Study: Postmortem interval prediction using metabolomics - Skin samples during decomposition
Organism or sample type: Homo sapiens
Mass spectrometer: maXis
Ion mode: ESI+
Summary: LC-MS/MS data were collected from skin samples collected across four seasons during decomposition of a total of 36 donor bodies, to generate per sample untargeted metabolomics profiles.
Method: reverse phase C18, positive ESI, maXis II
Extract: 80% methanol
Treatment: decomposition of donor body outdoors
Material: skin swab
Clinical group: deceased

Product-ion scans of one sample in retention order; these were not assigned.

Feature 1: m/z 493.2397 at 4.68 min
   Ion m/z       Int.
  142.0932         14
  197.1417         13
  223.1241         13
  225.0513         14
  233.0845         30
  249.1154         20
  252.1388         20
  290.1157         13
  321.2313         18
  337.1010         20
  351.1698         13
  359.1400         14
  491.2728         30
  493.2351        100

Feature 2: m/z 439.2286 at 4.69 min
   Ion m/z       Int.
  115.0670         12
  121.0627         13
  232.1273         11
  290.9774         16
  294.1425         11
  309.1705         12
  321.1419         12
  345.0562         13
  371.1876         11
  399.0878         11
  437.1484         20
  437.1782         15
  437.2455         23
  439.2347        100

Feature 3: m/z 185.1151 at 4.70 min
   Ion m/z       Int.
  108.0412          6
  108.9584          6
  138.1017          6
  141.0963          5
  142.1032          6
  149.0936          4
  163.1207          5
  167.1050         10
  170.0616          5
  185.1140        100

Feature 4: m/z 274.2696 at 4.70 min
   Ion m/z       Int.
   84.9684         36
   99.0794         55
  149.1281         50
  181.0170         59
  186.1052         71
  197.0156         57
  199.1117         67
  215.1311         64
  256.1449         61
  256.2470        100
  257.2076         42

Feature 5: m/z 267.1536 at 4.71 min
   Ion m/z       Int.
   77.0430         45
  121.1003         43
  124.0888         83
  157.0880         34
  175.1532         43
  233.1937         44
  239.0492         34
  241.0794         44
  248.1458         40
  249.1603         97
  250.1551         53
  251.1584         71
  251.1969        100
  265.1493         62

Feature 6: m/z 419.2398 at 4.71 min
   Ion m/z       Int.
  123.0948         44
  137.1001         55
  163.0764         54
  177.0885         41
  201.0802         48
  231.1196         51
  236.0952         57
  241.0761         46
  257.1681         43
  381.2416         42
  382.2780         52
  400.2152         51
  401.2391         42
  417.2489        100

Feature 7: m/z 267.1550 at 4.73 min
   Ion m/z       Int.
  105.0653         12
  135.1177         11
  155.0748         11
  162.0950         13
  167.0764         10
  177.0911         10
  193.1172         11
  215.0282         15
  248.2485         10
  250.1732         10
  251.1783         13
  265.1424         14
  265.1719         13
  267.1583        100

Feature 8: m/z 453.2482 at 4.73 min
   Ion m/z       Int.
  181.0894          3
  209.0905          4
  221.1127          5
  245.1319          6
  255.1195          4
  259.0920          5
  269.1374          5
  357.1151          4
  433.2659          4
  435.1925          4
  450.2273          5
  451.2329         11
  451.2748         10
  453.2429        100

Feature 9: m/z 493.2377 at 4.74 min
   Ion m/z       Int.
  191.0686          4
  227.1179          4
  237.1887          4
  245.1347          5
  246.1504          4
  287.1730          5
  305.1296          5
  335.1952          6
  337.1029          7
  473.2364          4
  477.2597          6
  491.2304         10
  491.2782          9
  493.2417        100

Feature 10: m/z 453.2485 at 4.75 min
   Ion m/z       Int.
  175.1528         27
  183.1028         26
  183.1447         39
  185.0601         31
  187.1216         30
  227.1270         46
  262.1131         29
  272.0942         26
  293.1301         30
  325.1496         35
  389.8338         34
  431.1098         27
  435.2589         41
  451.2425        100

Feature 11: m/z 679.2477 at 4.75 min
   Ion m/z       Int.
  337.1020         57
  338.1109         11
  365.1346        100
  365.1876          4
  366.1412         15

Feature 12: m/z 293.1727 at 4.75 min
   Ion m/z       Int.
  105.0197         17
  123.0432         20
  123.0774         28
  151.0774         19
  187.1558         16
  235.1217         19
  245.1783         17
  275.1917         16
  276.2479         17
  277.2195         15
  289.1428         19
  291.1914         20
  291.2732         15
  293.1701        100

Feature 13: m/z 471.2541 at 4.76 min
   Ion m/z       Int.
  133.0962         17
  179.1328         20
  225.1153         15
  227.0924         25
  227.1363         38
  233.0761         52
  245.1248         35
  258.9851         21
  260.0997         16
  261.1081        100
  283.1640         35
  353.2845         17
  453.2030         15
  453.2549         47

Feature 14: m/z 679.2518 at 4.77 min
   Ion m/z       Int.
  337.1029         51
  338.1010         10
  365.1347        100
  366.1383         17

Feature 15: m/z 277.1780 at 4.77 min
   Ion m/z       Int.
   99.9907         63
  107.0835         54
  117.0690         65
  123.1148         56
  173.1338         49
  187.1430         43
  189.0879         48
  221.1510         51
  234.1871         47
  241.1580         76
  259.2087         44
  261.2187        100
  275.0951         99
  275.1566         44

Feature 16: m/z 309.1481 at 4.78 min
   Ion m/z       Int.
  125.0964         17
  163.0763         14
  235.0607         15
  235.0785         16
  245.1556         17
  247.1397         14
  255.1132         18
  289.1722         15
  290.1833         17
  291.2032         16
  293.2126         38
  307.1508         23
  307.1774         40
  309.1478        100

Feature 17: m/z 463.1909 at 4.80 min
   Ion m/z       Int.
  200.1196          5
  227.1256         11
  233.0853         11
  243.0795         17
  261.1102          9
  273.1683          8
  287.0972          6
  291.1409          6
  387.2315          6
  443.2602          8
  446.3096          7
  461.2095         13
  461.2837         10
  463.1895        100

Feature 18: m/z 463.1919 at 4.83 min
   Ion m/z       Int.
  173.1400          8
  207.1011          9
  231.0793          9
  241.1140         10
  243.0795         11
  247.1170          9
  254.1571          9
  347.1209          8
  417.2358          9
  443.2556         11
  461.2183          9
  461.2497         15
  461.2881         12
  463.1967        100

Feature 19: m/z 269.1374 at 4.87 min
   Ion m/z       Int.
   93.0724        100
  101.0609         72
  107.0378         96
  109.0705         99
  121.0706         99
  127.0958         97
  163.1293         93
  215.0555         78
  233.1578         78
  233.1852         68
  251.1988         96
  253.1453         87
  257.0766         64
  267.1732         88

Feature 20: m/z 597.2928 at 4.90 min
   Ion m/z       Int.
  189.1289         17
  207.0956         23
  279.1157         20
  283.1291         17
  337.1090         60
  337.2370         26
  361.2039         19
  366.0898         17
  389.1723         25
  408.2260         26
  445.3196         17
  594.3176         18
  595.3274         55
  597.2904        100

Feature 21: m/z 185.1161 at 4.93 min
   Ion m/z       Int.
   84.9623          8
   93.0664          8
  125.0594          4
  130.0684          6
  140.1141          4
  145.0939          9
  185.1143        100

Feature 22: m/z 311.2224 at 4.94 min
   Ion m/z       Int.
   81.0731         32
   95.0882         40
  109.0999         58
  111.0430         32
  121.1072         62
  163.1050         37
  165.0861         32
  183.1359         32
  259.0320         31
  293.1307         33
  293.2180        100
  294.1886         32
  295.1703         32
  309.2056         70

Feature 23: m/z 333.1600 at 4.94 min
   Ion m/z       Int.
   95.0717          9
  133.1039          8
  149.0195         10
  149.0571        100
  181.1195          8
  189.1054          9
  194.1088          7
  206.0720          9
  215.1334         10
  217.1772          7
  279.2289         14
  299.1847          7
  331.1529          7
  333.1639          9

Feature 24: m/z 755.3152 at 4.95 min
   Ion m/z       Int.
  109.1038         42
  133.1077         42
  235.1420         47
  254.1672         55
  337.1083         41
  337.1621         38
  365.1403         76
  395.1888         41
  437.1930         49
  515.2350         59
  635.2547         54
  695.2552         56
  695.2977        100
  696.3051         74

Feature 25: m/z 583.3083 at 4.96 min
   Ion m/z       Int.
  170.0936         34
  252.1561         38
  253.0382         30
  267.1583         72
  337.1064         90
  338.1033         31
  356.1758         36
  409.2398         35
  411.2804         27
  567.3345         34
  569.3816         28
  580.3608         76
  581.2855         62
  581.3220        100

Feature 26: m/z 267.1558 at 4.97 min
   Ion m/z       Int.
  109.0566          8
  111.0624         10
  155.1071         20
  179.1099         12
  181.1123         13
  209.0776          9
  209.1448         12
  215.0231         10
  223.1065          8
  247.1411          8
  249.1679         12
  251.2062         12
  265.1047         11
  267.1536        100

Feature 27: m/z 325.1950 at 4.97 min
   Ion m/z       Int.
  111.0855         20
  137.0938         21
  193.1225         22
  237.1143         25
  244.1745         25
  281.0842         18
  289.1909         21
  291.1971         25
  305.1768         21
  307.1883         46
  315.2101         22
  317.6918         20
  323.1764         29
  325.1960        100

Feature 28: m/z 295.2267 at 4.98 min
   Ion m/z       Int.
  109.0712         27
  151.0747         25
  159.1006         25
  161.0855         24
  180.1100         29
  195.1406         27
  233.1885         28
  233.2242         25
  255.1177         24
  261.1909         26
  261.2242         49
  277.2138        100
  278.2078         27
  279.2368         92

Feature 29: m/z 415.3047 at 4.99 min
   Ion m/z       Int.
   95.0860         13
  125.0962         10
  155.0697          8
  155.1076          8
  167.1056          8
  178.0158          9
  183.0973          9
  245.1428         10
  339.1973         10
  377.3232         10
  381.2283          9
  399.2617         11
  413.2802         20
  415.3047        100

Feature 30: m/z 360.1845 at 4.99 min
   Ion m/z       Int.
  105.0391         10
  140.0543          9
  141.1342          7
  163.0710        100
  164.0783         14
  187.0991          9
  230.0466          8
  237.1693         11
  279.1869          8
  281.2085          8
  316.1905          8
  339.2276          8
  341.1934         10
  342.1925         10

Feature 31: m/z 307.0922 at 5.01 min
   Ion m/z       Int.
  119.0834          8
  142.0807          9
  151.0754         12
  161.1378         11
  193.1515          9
  225.0599         10
  226.1896          8
  234.0958          8
  245.0706          8
  259.2161          7
  263.0763          8
  271.1057         14
  290.2182         12
  307.0884        100

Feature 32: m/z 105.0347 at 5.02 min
   Ion m/z       Int.
  104.8845         15
  105.0354        100

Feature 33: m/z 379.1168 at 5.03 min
   Ion m/z       Int.
  108.0852         15
  125.0789         15
  163.0820         11
  173.1287         16
  183.1241         11
  234.1074         16
  247.0354         17
  317.1853         11
  355.1893         10
  360.2562         14
  377.0647         11
  377.1970         22
  377.2195         18
  379.1188        100

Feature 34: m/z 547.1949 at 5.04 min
   Ion m/z       Int.
  189.1091          4
  233.0770         15
  234.0814          6
  335.2180          5
  337.1046        100
  338.0583          6
  338.1107         14
  387.2395          9
  511.3272          7
  529.3359          5
  530.3494          7
  545.2903         10
  545.3403         11
  545.3774          6

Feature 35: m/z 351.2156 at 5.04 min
   Ion m/z       Int.
  105.0327          9
  149.0515          7
  159.0757          7
  197.0818          7
  207.0954          7
  237.0889          8
  291.1048          8
  293.1604          9
  312.1988          8
  333.1942         11
  335.2037          8
  342.1062          7
  349.2054         28
  351.2109        100

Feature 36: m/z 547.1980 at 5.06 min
   Ion m/z       Int.
  233.0791         18
  261.1021          4
  307.1607          4
  337.1028        100
  338.1059         13
  387.2358          5
  545.2546          6
  545.3437          6

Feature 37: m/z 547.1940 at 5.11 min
   Ion m/z       Int.
  233.0743         11
  335.2190          5
  337.1039        100
  338.1081          7
  339.2182          5
  545.3349         10
  545.3692          6

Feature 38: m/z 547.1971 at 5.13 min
   Ion m/z       Int.
  233.0790         17
  337.1026        100
  337.2465          5
  338.1104         29
  545.3357         14

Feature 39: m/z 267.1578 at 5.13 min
   Ion m/z       Int.
   85.0213          9
  107.0928          6
  108.0382          6
  159.1165          7
  165.1387          8
  185.1221          5
  209.1162          3
  225.1514          5
  231.1362          6
  238.9752          6
  241.1037          6
  249.1425          4
  265.1078          4
  267.1539        100

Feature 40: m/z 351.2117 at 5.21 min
   Ion m/z       Int.
  101.0606          7
  165.0464         11
  165.1187          8
  201.1159          7
  208.1190         11
  219.9753          8
  231.1094          9
  237.1145         12
  239.0815          9
  291.1236         10
  319.1021          9
  349.1944         24
  349.2321          9
  351.2079        100

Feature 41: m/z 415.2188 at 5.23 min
   Ion m/z       Int.
  119.0872         65
  135.0890         25
  177.1142         30
  225.1108         30
  238.1486         28
  243.0545         31
  264.0842         29
  297.2598         30
  327.2039         25
  336.2082         27
  342.1752         28
  377.2151         30
  381.3004         27
  413.2730        100

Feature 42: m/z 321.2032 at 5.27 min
   Ion m/z       Int.
   99.0351          9
   99.9953          6
  105.0333          6
  189.1068          6
  191.0913          6
  209.1181          6
  235.0615          6
  239.0866          6
  279.1594          9
  302.2050          6
  305.2347          8
  319.1637          8
  319.1912         19
  321.2035        100

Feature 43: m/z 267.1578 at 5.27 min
   Ion m/z       Int.
  125.0970          7
  139.0775          6
  143.0438          7
  155.0935          7
  161.1183          7
  173.1213          7
  211.0857          8
  231.2106          7
  237.1815          6
  249.1414          7
  249.1892          6
  251.1821          8
  265.1592          7
  267.1539        100

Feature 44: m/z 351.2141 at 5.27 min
   Ion m/z       Int.
  121.0386         24
  165.0938         25
  176.1115         20
  188.1045         31
  195.0984         21
  198.0323         17
  206.1155         16
  235.1701         29
  251.1276         16
  272.1655         18
  293.1658         16
  349.1634         21
  349.1974         63
  351.2110        100

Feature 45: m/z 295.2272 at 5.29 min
   Ion m/z       Int.
   91.0574         21
   93.0696         14
   99.0778         17
  139.1071         16
  151.1153         20
  179.1075         13
  179.1478         17
  189.1046         15
  259.2106         13
  261.2251         26
  277.2153        100
  278.2303         14
  279.2354         62
  295.2307         71

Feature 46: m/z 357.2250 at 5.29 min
   Ion m/z       Int.
  157.0794         30
  163.0766        100
  179.0782         54
  180.0722         22
  189.1050         19
  193.1590         22
  195.0964         31
  213.1017         28
  225.1160         21
  262.1945         23
  275.1803         23
  303.1957         31
  339.1913         25
  355.2791         68

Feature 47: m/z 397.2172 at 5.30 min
   Ion m/z       Int.
  191.1598         21
  193.1547         16
  209.0814         16
  233.0639         16
  255.0948         16
  321.2367         20
  341.1977         16
  375.1772         21
  379.2463         22
  395.0866         23
  395.1605         24
  395.2149         20
  395.2371         21
  397.2188        100

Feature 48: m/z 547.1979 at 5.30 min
   Ion m/z       Int.
  233.0741         25
  234.0859          6
  335.2201         13
  336.2293          6
  337.1049        100
  338.1127         11
  545.3351          6
  545.3659          6

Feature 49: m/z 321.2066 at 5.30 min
   Ion m/z       Int.
  107.0848         30
  145.0907         23
  169.0855         23
  177.0858         20
  191.0935         21
  200.1016         16
  261.1102         18
  283.0026         16
  287.2093         19
  303.0991         18
  303.1953         25
  317.1382         17
  319.1548         38
  321.2073        100

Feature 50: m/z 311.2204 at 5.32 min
   Ion m/z       Int.
   99.0451         27
   99.0819         28
  107.0854         30
  127.0774         30
  133.1084         31
  152.1137         62
  169.1062         27
  253.1438         27
  277.2214         27
  292.2027         46
  293.1914         93
  293.2138        100
  294.2160         28
  295.2227         78

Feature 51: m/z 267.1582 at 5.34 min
   Ion m/z       Int.
  115.0243         59
  123.0802         68
  125.0998         24
  148.9827         61
  209.1206         61
  233.2281         45
  241.1968         46
  249.1236        100
  249.1622         84
  250.1534         80
  251.1995         64

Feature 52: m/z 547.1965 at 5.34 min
   Ion m/z       Int.
  213.1194          4
  233.0773         12
  335.1837          5
  335.2156          8
  337.1044        100
  337.2379          9
  338.0718          5
  338.1095         26
  339.1045          4
  365.1265          4
  545.2261          5
  545.3367         11

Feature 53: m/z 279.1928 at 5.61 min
   Ion m/z       Int.
   99.0771         26
  141.1300         41
  156.1399         34
  167.1846         25
  177.1712         31
  185.1539         38
  190.0442         35
  208.9961         31
  210.1631         30
  223.1754         38
  245.2339         38
  251.2313         51
  263.2327        100
  277.2138         83

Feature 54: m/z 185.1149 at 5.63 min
   Ion m/z       Int.
  125.9795          9
  127.0877          9
  185.1127        100

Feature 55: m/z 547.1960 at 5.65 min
   Ion m/z       Int.
  233.0784         22
  337.1023        100
  338.1015         16
  339.1054          5
  545.3389         17

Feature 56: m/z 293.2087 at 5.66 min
   Ion m/z       Int.
   95.0487         71
  101.0251         47
  145.1056         48
  151.1104         56
  163.1049        100
  165.1260         46
  207.1335         68
  209.1211         46
  235.1305         44
  237.1852         59
  275.2124         72
  276.2101         65
  290.1248         67
  291.1731         49

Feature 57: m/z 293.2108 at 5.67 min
   Ion m/z       Int.
  107.0889         44
  151.1027         34
  155.0916         32
  161.0848         31
  162.1023         34
  163.1017         83
  165.1206         38
  197.1370         34
  223.1164         36
  235.1661         32
  247.1986         32
  253.1443         54
  275.1955         27
  291.1789        100

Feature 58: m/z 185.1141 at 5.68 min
   Ion m/z       Int.
  139.0940          3
  168.1476          8
  170.0454          7
  181.8416          4
  185.1146        100

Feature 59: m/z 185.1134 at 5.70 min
   Ion m/z       Int.
  101.0618          5
  124.0914         11
  152.9138          3
  156.9778          7
  167.1450          3
  168.1042          6
  179.9828          7
  181.1208          5
  185.1169        100

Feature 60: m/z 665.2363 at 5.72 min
   Ion m/z       Int.
  337.1010         68
  338.1101         14
  339.1147          6
  351.0303          5
  351.1185        100
  352.1230         23

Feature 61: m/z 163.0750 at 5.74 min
   Ion m/z       Int.
   89.0562         17
  105.0347        100

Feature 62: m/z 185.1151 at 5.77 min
   Ion m/z       Int.
  166.1244         17
  185.1163        100

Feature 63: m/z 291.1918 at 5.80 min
   Ion m/z       Int.
  104.1127         60
  125.0982         60
  178.1287         57
  201.0504         60
  209.1035         90
  211.1323         60
  227.1453        100
  231.2527         65
  247.1746         77
  255.1774         59
  255.2231         61
  273.1708         57
  289.0857         58
  289.1515         67

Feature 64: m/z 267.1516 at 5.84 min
   Ion m/z       Int.
   98.9853        100
  107.0394         56
  161.1183         60
  183.1436         88
  193.1675         47
  195.1509         67
  196.9513         54
  223.1930         54
  238.0738         51
  249.1324         51
  249.1889         48
  251.1628         50
  251.1958         77
  265.2274         52

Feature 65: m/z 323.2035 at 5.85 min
   Ion m/z       Int.
  110.9891         55
  136.9987         66
  154.9843         48
  156.9788         84
  193.1180         57
  209.1091         56
  213.0450         51
  213.0670        100
  269.1171         84
  269.1852         48
  289.1651         49
  305.0529         49
  307.2851         56
  321.1709         50

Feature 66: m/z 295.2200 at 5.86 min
   Ion m/z       Int.
   95.0902         21
  101.0939         32
  111.0801         42
  126.1104         25
  141.1283         29
  193.1619         22
  207.2032         26
  243.2205         21
  249.1948         22
  277.2155         80
  278.2293         23
  279.2189         34
  293.1947         55
  295.2208        100

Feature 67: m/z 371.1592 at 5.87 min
   Ion m/z       Int.
  148.0741         16
  163.0811         15
  175.1458         20
  251.0708         17
  265.1726         16
  279.1395         17
  327.1971         23
  328.1960         24
  334.1080         25
  335.2314         17
  346.2104         17
  353.2671         23
  369.2163         25
  371.1564        100

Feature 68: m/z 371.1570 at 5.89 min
   Ion m/z       Int.
  160.0171         13
  213.0585         15
  243.2161         13
  244.1016         14
  328.1935         16
  335.2043         16
  345.2058         21
  346.1815         12
  346.2105         16
  351.2516         17
  353.2209         15
  354.2649         12
  355.2689         11
  371.1581        100

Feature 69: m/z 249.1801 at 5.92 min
   Ion m/z       Int.
  106.0443         35
  161.1310         35
  175.1126         33
  193.1247        100
  194.1332         19
  197.0086         31
  208.1187         25
  215.0255         27

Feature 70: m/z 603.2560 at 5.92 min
   Ion m/z       Int.
  259.0898          5
  261.0513          4
  261.1087         92
  262.1090          8
  263.1157          7
  365.1347        100
  366.1390         34

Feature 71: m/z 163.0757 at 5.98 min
   Ion m/z       Int.
  105.0347         42
  106.0389          8
  163.0733        100

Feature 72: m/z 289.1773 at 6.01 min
   Ion m/z       Int.
  105.0335         11
  212.1746          6
  252.2260          6
  259.2177         10
  271.2455          6
  273.0835          9
  277.0705          6
  287.2099          8
  289.1804        100

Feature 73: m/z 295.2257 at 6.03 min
   Ion m/z       Int.
   83.0907         14
   85.0644         20
   99.0877         14
  121.0965         22
  130.0694         15
  135.0847         15
  135.1204         19
  162.1153         14
  179.1502         28
  180.1480         18
  277.1445         15
  277.2107        100
  278.2178         40
  293.2069         62

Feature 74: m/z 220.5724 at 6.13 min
   Ion m/z       Int.
  105.0340         38
  135.1227         23
  155.1462          9
  163.0154          8
  163.0443         23
  163.0694        100
  179.0030         25
  196.9855         16
  211.9873         12
  215.0261         24

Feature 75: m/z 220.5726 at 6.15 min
   Ion m/z       Int.
  105.0319         15
  106.0367         16
  163.0775        100
  164.0613         16
  179.0066         15
  203.1722         16

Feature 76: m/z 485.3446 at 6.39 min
   Ion m/z       Int.
   86.0945          6
   89.0630          8
   97.0857          5
  133.0829         16
  177.1137         13
  189.1130          6
  191.1156          6
  279.2164          6
  296.2231          6
  333.1871          6
  359.2064          5
  481.2481          7
  483.2913          6
  485.3397        100

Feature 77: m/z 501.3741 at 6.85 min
   Ion m/z       Int.
  106.0409          2
  113.1272          1
  117.0953          2
  133.0811          3
  175.1162          1
  179.1516          2
  190.0965          2
  213.1043          1
  233.0794          2
  375.1661          2
  499.1775          2
  499.3344          2
  499.3691          3
  501.3753        100

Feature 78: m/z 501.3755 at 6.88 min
   Ion m/z       Int.
   92.0821          2
  231.0798          2
  235.0891          2
  242.1982          2
  261.1144          2
  263.1740          2
  267.1576          2
  281.2377          2
  443.3138          2
  485.3287          3
  499.1865          2
  499.2959          3
  499.3535          5
  501.3728        100

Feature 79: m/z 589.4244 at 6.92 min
   Ion m/z       Int.
  111.0556          2
  163.1052          1
  181.1019          1
  201.1649          1
  229.1097          2
  261.1162          2
  274.1887          1
  275.1096          2
  279.1703          1
  319.2411          1
  568.4028          1
  569.4062          1
  587.2632          2
  589.4229        100

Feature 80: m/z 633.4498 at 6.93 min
   Ion m/z       Int.
  105.0371          1
  311.2292          2
  311.2630          2
  320.2246          1
  337.1027          5
  347.2432          2
  365.1418          2
  410.1347          2
  545.9861          1
  617.4496          1
  630.2382          2
  631.3687          3
  631.4304          7
  633.4495        100

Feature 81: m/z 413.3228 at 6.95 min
   Ion m/z       Int.
   99.0546          3
  122.1088          2
  135.0784          3
  173.1059          3
  181.1232          3
  225.1739          3
  245.2296          3
  247.1346          3
  270.1022          3
  271.2112          3
  397.3033          3
  411.3220          3
  411.3712          3
  413.3192        100

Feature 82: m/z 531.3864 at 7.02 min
   Ion m/z       Int.
  115.0760          6
  117.0248          6
  225.0226          7
  233.1865          4
  261.1083          4
  291.1239          5
  314.6840          5
  321.2282          4
  325.1851          7
  331.1685          5
  331.2188          5
  529.1099          5
  529.3668          6
  531.3848        100

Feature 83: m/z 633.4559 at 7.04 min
   Ion m/z       Int.
  261.1176          3
  291.2031          2
  317.2271          2
  320.1625          2
  337.1123          7
  363.1183          2
  421.2402          2
  630.2378          3
  630.4879          2
  631.2197          3
  631.2545          4
  631.3814          3
  631.4262          4
  633.4522        100

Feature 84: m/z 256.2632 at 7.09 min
   Ion m/z       Int.
   88.0703          7
   97.0676          6
  117.0900          5
  149.1343          8
  158.1544          5
  159.0990          5
  163.0586          2
  195.1686          5
  201.0852          2
  237.2268          6
  239.1376          6
  256.2599        100

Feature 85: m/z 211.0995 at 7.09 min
   Ion m/z       Int.
  105.0031          5
  105.0485          4
  134.1000         16
  149.0592        100
  197.8200          6
  211.0972         15

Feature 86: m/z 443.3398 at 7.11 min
   Ion m/z       Int.
  187.1492          7
  222.1907          5
  233.0787         21
  259.1658          8
  267.1724          7
  276.1804          5
  285.1803          7
  285.2578          6
  286.1830          5
  287.0967          6
  377.2740          6
  423.2912          6
  441.2796          8
  443.3397        100

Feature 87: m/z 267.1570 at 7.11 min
   Ion m/z       Int.
  198.1393          6
  245.0473          4
  249.1348          8
  265.1482          8
  267.1559        100

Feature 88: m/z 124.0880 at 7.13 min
   Ion m/z       Int.
   95.0817         12
  124.0885        100

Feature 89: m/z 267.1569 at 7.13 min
   Ion m/z       Int.
  105.0667        100
  151.0802         56
  249.1493         75
  249.1803         62
  251.2080         66
  265.1390         63

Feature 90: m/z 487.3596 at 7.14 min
   Ion m/z       Int.
  109.0301         50
  123.1202         55
  176.1378         45
  190.1163         56
  193.1405         49
  201.0675         43
  283.2228         47
  290.0553         55
  356.2336         43
  371.2149         59
  375.2534         48
  424.3507         45
  485.3346        100
  485.3736         74

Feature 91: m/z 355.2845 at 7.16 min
   Ion m/z       Int.
   81.0660          6
  112.1166          8
  127.0941          5
  163.1178          4
  230.1494          9
  313.2897          7
  331.2919         18
  332.2436          8
  335.3122          5
  338.3293          5
  339.2266          6
  353.2352         13
  353.2626         25
  355.2893        100
